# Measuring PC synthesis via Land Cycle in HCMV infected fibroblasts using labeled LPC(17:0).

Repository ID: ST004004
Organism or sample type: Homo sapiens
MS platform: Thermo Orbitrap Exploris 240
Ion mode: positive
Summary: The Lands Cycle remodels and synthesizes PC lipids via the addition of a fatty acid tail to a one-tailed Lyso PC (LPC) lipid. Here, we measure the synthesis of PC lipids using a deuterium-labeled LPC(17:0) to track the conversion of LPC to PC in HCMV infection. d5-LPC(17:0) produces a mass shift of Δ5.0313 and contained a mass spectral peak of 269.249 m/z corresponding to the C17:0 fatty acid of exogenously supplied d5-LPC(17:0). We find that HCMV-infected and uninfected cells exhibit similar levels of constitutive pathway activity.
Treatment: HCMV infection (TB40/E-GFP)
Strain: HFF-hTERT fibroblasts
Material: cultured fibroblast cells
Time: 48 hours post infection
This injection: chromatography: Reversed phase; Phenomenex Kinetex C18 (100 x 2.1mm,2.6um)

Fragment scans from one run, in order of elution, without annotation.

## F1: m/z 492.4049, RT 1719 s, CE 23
(363.0522, 0.91)
(263.6096, 1.00)
(214.2448, 0.87)
(137.4599, 0.96)
(117.7758, 0.97)
(114.6831, 0.93)
(96.1560, 0.77)
(64.7274, 0.80)
(63.8346, 0.80)

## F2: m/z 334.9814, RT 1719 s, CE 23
(247.6901, 0.70)
(205.0233, 1.00)
(129.1311, 0.99)
(89.6665, 0.75)
(82.0815, 0.72)
(66.2860, 0.75)
(57.1727, 0.71)

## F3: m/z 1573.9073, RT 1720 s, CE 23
(1424.0728, 1.00)
(1108.9231, 0.85)
(877.6341, 0.83)
(344.4774, 0.83)
(302.1545, 0.74)
(281.6492, 0.79)
(242.2032, 0.67)
(227.4007, 0.71)
(225.1526, 0.92)
(202.1971, 0.85)
(195.6550, 0.81)
(187.8534, 0.79)
(172.4300, 0.72)

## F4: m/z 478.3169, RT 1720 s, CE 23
(207.0640, 0.62)
(202.0657, 1.00)
(198.9570, 0.69)
(74.0531, 0.63)
(59.0023, 0.65)

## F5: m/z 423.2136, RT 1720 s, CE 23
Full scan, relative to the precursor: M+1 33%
(423.2131, 1.00)
(389.3112, 0.10)
(370.5773, 0.09)
(242.4092, 0.11)
(140.2132, 0.11)
(135.0718, 0.10)
(103.2358, 0.11)
(82.6378, 0.11)
(78.6989, 0.10)
(61.6939, 0.10)

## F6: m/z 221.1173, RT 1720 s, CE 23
(221.1172, 1.00)
(108.0438, 0.08)
(90.9766, 0.35)
(78.0044, 0.07)
(52.9831, 0.08)

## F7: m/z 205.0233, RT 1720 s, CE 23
(205.0233, 1.00)
(91.9754, 0.09)
(88.9783, 0.18)

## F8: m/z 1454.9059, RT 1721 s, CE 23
(1422.5382, 1.00)
(327.6738, 0.84)
(283.9764, 0.83)
(221.7839, 0.92)
(161.0972, 0.83)

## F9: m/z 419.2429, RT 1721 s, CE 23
(382.0452, 0.51)
(304.7421, 0.54)
(202.0891, 1.00)
(192.8400, 0.44)
(154.0443, 0.59)
(130.0567, 0.50)
(81.9747, 0.51)
(56.0088, 0.56)

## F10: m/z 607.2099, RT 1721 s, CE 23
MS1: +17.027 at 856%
(519.3243, 0.63)
(515.9427, 0.61)
(383.8890, 0.66)
(202.0890, 1.00)
(110.0786, 0.67)

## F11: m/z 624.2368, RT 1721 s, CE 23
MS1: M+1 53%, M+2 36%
(564.1990, 0.64)
(428.0322, 0.70)
(369.1217, 0.67)
(298.3325, 0.58)
(295.1807, 0.56)
(294.1482, 0.56)
(279.2603, 0.64)
(228.1233, 0.59)
(202.0889, 1.00)
(171.0842, 0.57)

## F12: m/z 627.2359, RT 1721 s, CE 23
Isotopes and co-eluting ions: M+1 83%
(515.4963, 1.00)
(476.6514, 0.81)
(428.6618, 0.78)
(335.1509, 0.90)
(240.9433, 0.73)
(168.8135, 0.80)
(165.1062, 0.85)
(95.1333, 0.83)
(89.9479, 0.80)

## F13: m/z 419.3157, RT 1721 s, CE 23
(376.2655, 0.85)
(225.8062, 0.94)
(120.8715, 0.89)
(105.9069, 0.87)
(102.0476, 1.00)
(89.0745, 0.78)
(88.9006, 0.94)

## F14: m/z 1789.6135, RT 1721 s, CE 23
(730.6299, 0.55)
(620.4047, 0.64)
(533.1793, 0.55)
(359.6115, 0.54)
(341.1509, 0.50)
(333.7067, 0.46)
(284.6952, 0.55)
(261.7050, 0.57)
(258.3157, 0.58)
(227.2075, 0.57)
(209.5197, 0.56)
(202.0889, 1.00)

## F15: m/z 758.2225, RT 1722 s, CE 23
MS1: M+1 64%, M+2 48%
(503.1081, 0.60)
(429.0884, 0.58)
(415.0368, 0.35)
(359.0283, 0.36)
(355.0704, 0.47)
(341.0187, 0.11)
(299.0616, 1.00)
(295.1029, 0.10)
(281.0513, 0.28)
(239.0954, 0.20)
(225.0433, 0.08)
(221.0850, 0.19)
(202.0888, 0.09)
(167.0557, 0.11)

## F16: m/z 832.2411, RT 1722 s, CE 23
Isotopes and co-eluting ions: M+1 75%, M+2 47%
(585.5090, 0.09)
(579.6934, 0.09)
(503.1090, 0.09)
(429.0876, 0.21)
(415.0370, 0.13)
(408.9215, 0.10)
(355.0702, 1.00)
(299.0630, 0.24)
(281.0513, 0.11)
(239.0943, 0.21)
(221.0849, 0.14)

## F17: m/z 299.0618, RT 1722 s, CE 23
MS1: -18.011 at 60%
(266.1559, 0.85)
(247.9294, 0.99)
(126.9466, 0.91)
(88.0269, 1.00)
(77.0789, 0.95)

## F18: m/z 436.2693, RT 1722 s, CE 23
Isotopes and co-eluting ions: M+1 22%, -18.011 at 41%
(211.0268, 0.62)
(202.0890, 1.00)
(152.0275, 0.52)
(97.0888, 0.52)
(80.0393, 0.55)

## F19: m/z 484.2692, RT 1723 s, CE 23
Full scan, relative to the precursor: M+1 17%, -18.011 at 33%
(484.2745, 1.00)
(169.8639, 0.47)
(150.9728, 0.41)
(120.0945, 0.39)
(112.9103, 0.44)

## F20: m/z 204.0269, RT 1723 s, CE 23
(204.0270, 1.00)
(201.0264, 0.11)
(141.1788, 0.10)
(95.9913, 0.11)
(58.9990, 0.11)

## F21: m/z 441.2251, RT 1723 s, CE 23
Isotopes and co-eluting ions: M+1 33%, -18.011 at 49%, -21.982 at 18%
(441.2244, 1.00)
(315.2115, 0.05)
(253.9831, 0.04)
(247.8933, 0.04)
(59.0155, 0.04)
(56.0263, 0.04)

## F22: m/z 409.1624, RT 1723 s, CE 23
(409.1626, 1.00)
(318.7920, 0.33)
(246.7682, 0.25)
(71.9205, 0.28)
(64.0143, 0.24)
(60.9490, 0.24)

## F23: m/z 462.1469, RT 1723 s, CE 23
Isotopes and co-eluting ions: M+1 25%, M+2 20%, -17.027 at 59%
(445.2292, 1.00)
(264.2297, 0.86)
(171.2230, 0.91)
(126.1041, 0.83)
(83.9498, 0.77)

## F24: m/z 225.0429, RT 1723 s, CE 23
(225.0430, 1.00)
(202.0656, 0.71)
(198.0628, 0.38)
(168.9669, 0.42)
(126.0529, 0.42)
(103.9369, 0.36)
(88.9783, 0.63)
(86.9094, 0.45)
(72.0208, 0.39)
(53.0695, 0.41)
(50.9556, 0.39)

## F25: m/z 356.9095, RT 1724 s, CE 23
(202.0657, 1.00)
(178.1909, 0.69)
(88.9782, 0.57)
(81.0229, 0.58)
(73.0093, 0.57)

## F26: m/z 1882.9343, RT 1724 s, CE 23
(1150.2819, 0.96)
(702.8598, 0.99)
(684.0703, 0.82)
(451.5254, 0.83)
(323.3683, 0.90)
(310.8403, 1.00)

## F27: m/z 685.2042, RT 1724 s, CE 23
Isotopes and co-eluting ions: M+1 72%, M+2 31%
(587.5262, 0.22)
(574.7577, 0.25)
(432.0870, 1.00)
(431.0871, 0.67)
(430.0895, 0.82)
(429.0901, 0.24)
(362.0284, 0.29)
(361.0260, 0.32)
(357.0685, 0.42)
(356.0717, 0.49)
(355.0700, 0.32)
(254.0296, 0.28)
(250.8242, 0.22)
(88.9782, 0.20)

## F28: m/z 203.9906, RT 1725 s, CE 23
(203.9908, 1.00)
(173.0301, 0.13)
(88.9781, 0.20)
(65.8898, 0.13)

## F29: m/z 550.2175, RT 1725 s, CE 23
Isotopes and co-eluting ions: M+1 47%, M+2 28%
(416.4807, 1.00)
(260.9901, 0.98)
(216.8470, 0.93)
(143.0938, 0.92)
(128.9614, 0.91)
(70.9471, 0.91)
(58.9746, 0.96)

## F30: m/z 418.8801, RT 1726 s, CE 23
(356.5471, 0.83)
(143.3861, 0.76)
(127.0218, 0.79)
(88.9783, 1.00)
(84.4974, 0.92)
(70.4400, 0.83)
(64.2204, 0.92)
(53.7007, 0.82)

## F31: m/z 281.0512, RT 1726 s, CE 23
(281.0503, 1.00)
(250.4583, 0.79)
(128.1125, 0.66)
(86.6116, 0.73)
(68.4500, 0.85)
(59.0861, 0.81)

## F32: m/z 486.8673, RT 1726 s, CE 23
(268.8955, 0.96)
(224.8723, 0.92)
(155.4672, 0.80)
(142.6347, 0.81)
(127.2234, 1.00)
(116.5347, 0.85)
(106.4226, 0.92)
(101.4978, 0.86)
(70.8094, 0.89)

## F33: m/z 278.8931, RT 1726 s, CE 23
(243.1594, 1.00)
(188.0057, 0.96)
(102.0733, 0.91)
(90.0962, 0.91)

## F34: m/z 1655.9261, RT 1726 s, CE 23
(1554.0615, 0.87)
(1386.5159, 0.94)
(772.7255, 0.99)
(616.6191, 0.89)
(342.4573, 0.93)
(226.9845, 1.00)
(203.0709, 0.89)

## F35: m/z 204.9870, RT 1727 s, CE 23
(204.9869, 1.00)
(128.0458, 0.08)
(88.9781, 0.15)
(64.9032, 0.08)

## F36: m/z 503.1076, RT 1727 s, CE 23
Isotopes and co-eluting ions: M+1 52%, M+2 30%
(453.0152, 0.32)
(415.0360, 0.78)
(398.4056, 0.28)
(299.0614, 1.00)
(281.0514, 0.49)
(88.9786, 0.38)
(73.9742, 0.34)
(65.0249, 0.35)

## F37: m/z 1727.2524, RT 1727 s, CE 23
(827.7667, 1.00)
(497.6295, 0.85)
(425.3927, 0.77)
(252.8640, 0.77)
(160.8794, 0.89)

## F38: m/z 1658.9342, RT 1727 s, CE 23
(1186.1658, 0.58)
(954.9572, 0.62)
(343.8661, 0.65)
(301.7994, 0.54)
(225.9549, 0.54)
(202.0889, 1.00)
(198.9612, 0.68)

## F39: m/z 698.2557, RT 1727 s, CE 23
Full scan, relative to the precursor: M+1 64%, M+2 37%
(687.9467, 0.53)
(643.4772, 0.48)
(369.1219, 0.71)
(295.1029, 1.00)
(182.8564, 0.41)
(107.9668, 0.49)
(79.1063, 0.42)

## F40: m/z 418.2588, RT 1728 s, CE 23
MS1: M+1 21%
(302.2050, 0.79)
(280.1911, 0.89)
(216.1476, 0.86)
(100.9715, 1.00)
(92.1034, 1.00)
(88.9782, 0.93)
(68.0166, 0.83)

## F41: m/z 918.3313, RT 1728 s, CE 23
(893.0095, 0.74)
(529.2216, 0.87)
(268.0682, 0.87)
(224.8602, 0.74)
(107.9895, 0.76)
(107.9669, 1.00)

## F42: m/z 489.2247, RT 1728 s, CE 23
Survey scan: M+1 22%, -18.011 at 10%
(489.2254, 1.00)
(485.7059, 0.10)
(418.9967, 0.09)
(402.8559, 0.09)
(385.7922, 0.11)
(320.8085, 0.10)
(266.1716, 0.08)
(171.1674, 0.09)
(136.0269, 0.10)
(87.9439, 0.11)
(76.0919, 0.09)

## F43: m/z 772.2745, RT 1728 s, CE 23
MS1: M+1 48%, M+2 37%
(573.6677, 1.00)
(567.1991, 0.89)
(445.1990, 0.96)
(118.0191, 0.87)
(107.9674, 0.78)

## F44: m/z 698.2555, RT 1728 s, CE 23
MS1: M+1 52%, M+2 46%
(636.8973, 0.51)
(269.9154, 0.50)
(202.0657, 1.00)
(105.0220, 0.57)

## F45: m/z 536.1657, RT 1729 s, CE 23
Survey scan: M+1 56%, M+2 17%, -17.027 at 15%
(503.1064, 0.56)
(415.0358, 0.60)
(353.1487, 0.36)
(299.0623, 1.00)
(281.0521, 0.35)
(235.8516, 0.28)
(194.8445, 0.26)
(155.0476, 0.27)
(103.9324, 0.28)

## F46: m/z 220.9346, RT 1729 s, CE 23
(202.0656, 0.32)
(139.1139, 0.15)
(119.0416, 0.17)
(90.9765, 1.00)
(77.9350, 0.14)
(69.0854, 0.16)

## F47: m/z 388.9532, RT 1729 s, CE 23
(315.2148, 0.90)
(136.8915, 1.00)
(79.8742, 0.86)
(62.0686, 0.97)

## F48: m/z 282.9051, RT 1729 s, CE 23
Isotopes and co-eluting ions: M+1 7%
(224.4188, 0.95)
(100.3216, 1.00)
(93.1473, 0.84)
(70.9907, 0.92)
(64.3374, 0.94)

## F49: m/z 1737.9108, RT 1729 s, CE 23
(1587.3931, 0.59)
(1160.4990, 0.70)
(961.1031, 0.58)
(615.2117, 0.57)
(279.7447, 0.63)
(235.6087, 0.56)
(202.0889, 1.00)
(201.1861, 0.56)
(191.7566, 0.60)

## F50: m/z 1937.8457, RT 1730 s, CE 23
(1260.5416, 0.88)
(807.2788, 0.86)
(767.2605, 0.86)
(571.7939, 0.78)
(536.2787, 0.93)
(508.5708, 0.88)
(222.8410, 0.76)
(179.8160, 0.80)
(170.0239, 1.00)

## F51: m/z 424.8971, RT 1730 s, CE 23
(339.2978, 1.00)
(233.2623, 0.90)
(211.2404, 0.90)
(155.8237, 0.87)
(155.0318, 0.94)
(96.9398, 0.96)

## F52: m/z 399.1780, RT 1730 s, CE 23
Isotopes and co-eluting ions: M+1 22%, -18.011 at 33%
(399.1778, 1.00)
(356.8139, 0.03)
(243.0569, 0.03)
(142.0574, 0.03)
(141.9595, 0.03)
(100.9208, 0.02)
(88.9778, 0.03)
(57.9482, 0.02)

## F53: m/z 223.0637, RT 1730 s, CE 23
(223.0637, 1.00)
(220.0216, 0.15)
(186.3561, 0.15)
(172.5306, 0.14)
(157.5657, 0.13)
(127.7680, 0.16)
(102.3957, 0.14)
(63.1436, 0.14)
(62.5364, 0.17)
(53.7438, 0.16)

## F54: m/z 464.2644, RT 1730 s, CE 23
(412.7191, 0.88)
(242.9138, 1.00)
(201.9001, 0.81)
(191.1282, 0.81)
(125.9205, 0.83)

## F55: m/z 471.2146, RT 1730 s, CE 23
(471.2130, 1.00)
(204.7594, 0.43)
(165.0820, 0.46)
(54.0588, 0.38)

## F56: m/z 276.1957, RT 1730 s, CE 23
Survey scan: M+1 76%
(276.1956, 1.00)
(236.8449, 0.37)
(183.8938, 0.37)
(73.0944, 0.40)

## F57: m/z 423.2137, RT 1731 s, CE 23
(423.2144, 1.00)
(203.8021, 0.12)
(73.9921, 0.11)
(59.0846, 0.10)
(56.9492, 0.10)

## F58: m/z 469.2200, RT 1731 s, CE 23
(469.2198, 1.00)
(381.0739, 0.26)
(313.9185, 0.27)
(202.0889, 0.50)
(117.8447, 0.26)
(102.9188, 0.32)
(85.8959, 0.26)

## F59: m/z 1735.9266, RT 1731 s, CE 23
(725.0046, 0.78)
(317.4166, 1.00)

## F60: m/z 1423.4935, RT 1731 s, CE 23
(1229.0347, 0.88)
(1080.2551, 0.82)
(768.7054, 0.98)
(625.8555, 1.00)
(414.4441, 0.88)
